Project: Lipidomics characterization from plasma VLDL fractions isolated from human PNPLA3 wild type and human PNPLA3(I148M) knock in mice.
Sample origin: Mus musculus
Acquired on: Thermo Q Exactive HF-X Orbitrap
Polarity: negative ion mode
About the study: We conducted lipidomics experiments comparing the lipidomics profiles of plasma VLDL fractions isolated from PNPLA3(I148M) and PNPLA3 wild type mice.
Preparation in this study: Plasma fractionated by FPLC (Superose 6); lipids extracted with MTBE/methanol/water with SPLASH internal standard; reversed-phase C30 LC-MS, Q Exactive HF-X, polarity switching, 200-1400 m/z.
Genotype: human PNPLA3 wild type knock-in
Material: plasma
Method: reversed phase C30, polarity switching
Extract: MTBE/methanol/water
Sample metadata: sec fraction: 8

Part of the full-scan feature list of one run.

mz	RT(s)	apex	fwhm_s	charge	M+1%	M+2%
266.9104	1322	7.4e4	13	-	-	-
208.0493	1322	6.8e4	21	-	-	-
510.8822	1322	1.2e5	11	-	-	-
384.0838	1322	1.0e5	26	-	-	-
331.1128	1322	9.5e4	13	-	-	-
456.8980	1322	8.9e4	8	-	-	-
486.4238	1322	7.3e4	11	-	-	-
212.9877	1322	7.1e4	17	-	-	-
248.7298	1323	1.5e5	31	-	-	-
249.2137	1323	1.0e5	31	-	-	-
317.0825	1323	9.2e4	9	-	-	-
539.5053	1323	8.8e4	8	-	-	-
267.0105	1323	7.9e4	5	-	-	-
264.9344	1324	1.0e5	17	-	-	-
542.4863	1324	9.2e4	38	-	-	-
598.5489	1324	8.6e4	13	-	-	-
229.1078	1324	7.3e4	4	-	-	-
323.0361	1325	7.4e4	17	-	-	-
421.9427	1326	9.2e4	5	-	-	-
713.6209	1326	7.8e4	12	-	-	-
278.1108	1326	7.7e4	7	-	-	-
606.8489	1327	8.8e4	10	-	-	-
756.9451	1328	1.1e5	8	-	-	-
269.1399	1328	8.6e4	18	-	-	-
453.1358	1328	8.0e4	11	-	-	-
588.8360	1328	7.6e4	4	-	-	-
303.1317	1328	6.1e4	8	-	-	-
247.7945	1329	7.6e4	7	-	-	-
361.1489	1329	5.7e4	11	-	-	-
224.9300	1329	1.6e5	24	-	-	-
570.8901	1329	1.2e5	25	-	-	-
570.5176	1329	1.0e5	20	-	-	-
542.8551	1330	8.9e4	41	-	-	-
679.6618	1331	1.1e5	23	-	-	-
677.6823	1331	1.1e5	30	-	-	-
293.1027	1331	7.0e4	6	-	-	-
229.9375	1331	6.9e4	8	-	-	-
294.9531	1331	6.8e4	7	-	-	-
212.9106	1332	1.5e5	18	-	-	-
584.8409	1332	9.4e4	10	-	-	-
482.4668	1332	9.0e4	6	-	-	-
262.0751	1333	1.1e5	16	-	-	-
586.8378	1333	1.0e5	29	-	-	-
276.1037	1333	9.6e4	34	-	-	-
529.4726	1333	8.2e4	5	-	-	-
468.4511	1334	1.1e5	30	-	-	-
219.0983	1334	6.7e4	14	-	-	-
510.4975	1336	9.4e4	6	-	-	-
231.0485	1336	8.6e4	10	-	-	-
544.9669	1336	8.5e4	5	-	-	-
315.0819	1336	1.1e5	94	-	-	-
253.0891	1336	7.1e4	8	-	-	-
504.8773	1336	5.2e4	8	-	-	-
249.0231	1337	1.0e5	10	-	-	-
286.1161	1337	8.4e4	12	-	-	-
456.8981	1337	7.0e4	5	-	-	-
262.1237	1338	9.5e4	5	-	-	-
536.9290	1338	9.1e4	8	-	-	-
247.7945	1338	8.5e4	11	-	-	-
525.4712	1338	8.2e4	6	-	-	-
485.1620	1338	6.6e4	7	-	-	-
317.9656	1339	1.1e5	14	-	-	-
227.0281	1339	1.1e5	27	-	-	-
426.9512	1339	1.1e5	67	-	-	-
294.0976	1339	1.0e5	7	-	-	-
752.7213	1339	1.0e5	11	-	-	-
522.9114	1339	9.3e4	40	-	-	-
653.6088	1339	9.0e4	17	-	-	-
221.1543	1339	8.4e4	18	-	-	-
497.4399	1339	7.1e4	15	-	-	-
224.9260	1340	1.8e5	17	-	-	-
248.8285	1340	1.1e5	65	-	-	-
636.6389	1340	8.8e4	20	-	-	-
556.8714	1340	7.6e4	4	-	-	-
383.3527	1340	6.7e4	9	-	-	-
346.9975	1340	6.6e4	9	-	-	-
402.9847	1340	6.5e4	5	-	-	-
257.1256	1341	6.3e4	7	-	-	-
539.5054	1342	1.3e5	12	-	-	-
557.5012	1342	8.1e4	9	-	-	-
737.5812	1343	9.9e4	18	-	-	-
514.4543	1343	9.6e4	13	-	-	-
508.8942	1343	8.7e4	16	-	-	-
327.0927	1343	7.7e4	5	-	-	-
300.9760	1343	1.1e5	18	-	-	-
529.4728	1343	9.6e4	23	-	-	-
467.9478	1343	8.4e4	10	-	-	-
606.8488	1343	7.8e4	6	-	-	-
798.6073	1344	1.3e5	67	-	-	-
243.0603	1344	1.2e5	160	-	-	-
702.5881	1344	1.1e5	16	-	-	-
231.0485	1344	8.3e4	19	-	-	-
668.6272	1345	1.8e5	37	-	-	-
466.9451	1345	1.0e5	17	-	-	-
793.6304	1345	1.0e5	15	-	-	-
372.1268	1346	8.7e4	10	-	-	-
386.1301	1346	8.1e4	20	-	-	-
371.1689	1346	7.6e4	18	-	-	-
308.9164	1346	6.9e4	9	-	-	-
204.9701	1346	6.0e4	11	-	-	-
317.0824	1347	1.2e5	26	-	-	-
344.0911	1347	1.2e5	12	-	-	-
588.8352	1348	1.3e5	9	-	-	-
249.1206	1348	1.1e5	10	-	-	-
567.5366	1348	1.1e5	19	-	-	-
650.6554	1348	6.4e4	6	-	-	-
838.9485	1349	1.1e5	52	-	-	-
727.6005	1349	1.0e5	6	-	-	-
229.1080	1349	8.1e4	7	-	-	-
458.8949	1350	1.2e5	39	-	-	-
426.9853	1350	1.2e5	43	-	-	-
314.1091	1350	1.1e5	18	-	-	-
482.4663	1350	8.5e4	12	-	-	-
891.8743	1350	1.1e5	9	-	-	-
835.8120	1350	1.1e5	23	-	-	-
653.6082	1350	1.1e5	5	-	-	-
442.8947	1350	1.0e5	39	-	-	-
525.4711	1350	1.0e5	15	-	-	-
702.5882	1350	1.0e5	6	-	-	-
301.5240	1350	9.7e4	12	-	-	-
691.6977	1350	9.0e4	11	-	-	-
269.1400	1350	9.0e4	11	-	-	-
375.1643	1350	8.8e4	6	-	-	-
454.4354	1350	7.2e4	20	-	-	-
586.8378	1351	9.9e4	13	-	-	-
331.1128	1352	7.9e4	19	-	-	-
208.0495	1352	7.1e4	7	-	-	-
724.6906	1353	1.5e5	66	-	-	-
500.9067	1353	1.1e5	29	-	-	-
594.9638	1353	1.1e5	32	-	-	-
539.5050	1353	9.8e4	5	-	-	-
492.8560	1353	9.4e4	36	-	-	-
267.0102	1353	9.2e4	16	-	-	-
586.9035	1354	9.5e4	6	-	-	-
304.1268	1354	7.6e4	6	-	-	-
273.1206	1355	1.3e5	165	-	-	-
863.8441	1355	8.6e4	9	-	-	-
386.1298	1355	7.7e4	4	-	-	-
752.7217	1356	1.0e5	18	-	-	-
453.1357	1356	7.6e4	5	-	-	-
362.8763	1356	7.6e4	9	-	-	-
814.6019	1357	1.5e5	45	-	-	-
807.7808	1357	1.3e5	79	1	75	-
213.0991	1357	9.1e4	5	-	-	-
606.8493	1357	9.2e4	14	-	-	-
329.1587	1357	8.0e4	11	-	-	-
798.6072	1358	1.2e5	7	-	-	-
456.8976	1358	9.9e4	5	-	-	-
585.5356	1358	9.0e4	6	-	-	-
506.8714	1359	1.0e5	9	-	-	-
713.6210	1359	9.4e4	18	-	-	-
394.9761	1360	5.7e4	7	-	-	-
247.0940	1361	1.2e5	39	-	-	-
466.9448	1361	1.0e5	43	-	-	-
250.1604	1362	1.0e5	12	-	-	-
793.6296	1362	7.4e4	8	-	-	-
490.8588	1363	8.0e4	5	-	-	-
471.4046	1364	1.7e5	21	-	-	-
294.1795	1364	1.5e5	130	-	-	-
514.9216	1364	1.4e5	87	-	-	-
664.6706	1364	1.1e5	13	-	-	-
584.8407	1364	9.5e4	9	-	-	-
232.9318	1364	1.5e5	19	-	-	-
255.1099	1364	9.6e4	8	-	-	-
237.0876	1364	8.0e4	18	-	-	-
677.6827	1365	1.7e5	15	-	-	-
294.9533	1365	1.5e5	18	-	-	-
241.0945	1365	1.4e5	38	-	-	-
384.9486	1365	1.4e5	91	-	-	-
510.4979	1365	1.3e5	9	-	-	-
567.5370	1365	1.3e5	19	-	-	-
679.6622	1365	1.2e5	13	-	-	-
244.1067	1365	1.2e5	113	-	-	-
371.0822	1365	1.1e5	4	-	-	-
470.9727	1365	1.0e5	16	-	-	-
455.4114	1366	1.8e5	15	-	-	-
401.9259	1366	1.8e5	6	-	-	-
216.1179	1366	1.7e5	11	-	-	-
396.8915	1366	1.7e5	5	-	-	-
397.3690	1366	1.7e5	34	-	-	-
455.1516	1366	1.6e5	21	-	-	-
489.9304	1366	1.6e5	4	-	-	-
705.7144	1366	1.6e5	15	-	-	-
421.9424	1366	1.6e5	7	-	-	-
428.1015	1366	1.5e5	8	-	-	-
439.8890	1366	1.5e5	12	-	-	-
535.9354	1366	1.5e5	9	-	-	-
293.1029	1366	1.4e5	4	-	-	-
469.9137	1366	1.4e5	12	-	-	-
607.6046	1366	1.4e5	8	-	-	-
402.8852	1366	1.4e5	5	-	-	-
257.1254	1366	1.4e5	17	-	-	-
301.0769	1366	1.3e5	10	-	-	-
595.5684	1366	1.3e5	11	-	-	-
314.1089	1366	1.3e5	14	-	-	-
240.9289	1366	1.2e5	4	-	-	-
298.8875	1366	1.1e5	4	-	-	-
325.0341	1366	1.1e5	6	-	-	-
362.9416	1366	1.1e5	6	-	-	-
484.4462	1366	1.1e5	13	-	-	-
